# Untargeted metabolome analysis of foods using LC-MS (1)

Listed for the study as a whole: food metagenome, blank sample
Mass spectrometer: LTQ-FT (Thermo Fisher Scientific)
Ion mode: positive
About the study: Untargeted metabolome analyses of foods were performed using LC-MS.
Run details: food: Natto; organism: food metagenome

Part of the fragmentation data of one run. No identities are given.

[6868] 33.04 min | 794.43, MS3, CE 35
598.4197;91
619.4113;97
620.4360;96
647.3959;473
665.2593;114
680.3143;146
695.4187;180
749.5500;148
750.4555;368
758.5663;90
759.4677;85
766.2268;224
776.4426;899
777.3775;1000

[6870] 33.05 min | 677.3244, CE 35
441.3433;28
459.2819;1000
513.2600;47
531.2592;133
659.3924;38

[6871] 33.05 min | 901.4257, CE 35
385.2270;129
517.2072;59
597.3597;45
695.3405;162
696.3616;179
713.4360;187
776.4230;49
777.4476;128
794.3709;378
795.3909;1000
812.4257;485
866.5435;66
883.3961;203
884.4608;47

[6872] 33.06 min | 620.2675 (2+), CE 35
477.2510;42
497.3645;44
504.4517;34
525.8486;48
534.9202;1000
545.7844;43
596.3970;48
601.4616;25
602.6127;64
611.5881;75
743.3091;64
763.3898;78
1068.4841;127
1090.5535;36

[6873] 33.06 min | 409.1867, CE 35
317.7347;330
322.9080;531
342.8769;685
344.8235;356
348.2601;424
352.2910;1000
356.3042;335
365.6672;565
369.0008;686
378.7879;431
380.3800;351
387.3867;615
390.8996;962
400.2857;362

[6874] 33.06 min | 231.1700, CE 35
71.9225;1000
85.9410;42
129.0085;22
131.9412;672
185.1175;768
213.0217;866
214.0199;74

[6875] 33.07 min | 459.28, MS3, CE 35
218.1020;43
224.0669;36
242.0523;144
267.1778;56
285.2850;109
295.1137;486
313.2399;1000
362.3304;40
406.2997;70
411.3212;70
423.3423;56
424.3448;64
441.2213;352
442.3334;203

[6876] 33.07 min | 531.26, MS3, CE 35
171.7971;21
294.9235;21
359.1105;58
371.2838;24
384.3378;25
456.2098;27
460.2345;26
468.1754;23
485.2424;60
495.1086;81
496.2354;100
503.2600;76
513.3499;1000

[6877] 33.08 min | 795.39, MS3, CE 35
470.1878;187
500.2292;98
554.0757;126
599.3116;180
620.2726;341
648.3798;513
666.4795;256
678.4278;115
696.3177;400
749.2911;204
750.4149;137
767.4592;350
776.4129;199
777.3364;1000

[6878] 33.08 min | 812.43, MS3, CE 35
511.3216;42
521.1075;45
597.3951;82
620.3052;62
647.4592;53
661.4158;40
665.3383;96
669.0522;48
683.3474;102
698.4261;52
776.3740;66
777.3939;278
794.4255;906
795.4461;1000

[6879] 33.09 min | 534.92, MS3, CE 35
213.0558;75
251.1554;78
326.0117;26
328.1528;89
409.8264;88
451.3458;307
455.4163;77
459.3015;157
460.3419;381
469.6625;38
477.3281;662
478.2992;52
525.9525;1000

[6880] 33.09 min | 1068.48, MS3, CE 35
455.1548;122
477.3329;64
574.5173;73
592.4819;1000
596.3278;272
614.2166;93
818.5544;116
856.6008;191
875.7225;146
901.2771;185
901.8807;67
919.6095;270
1032.6802;63
1050.5115;207
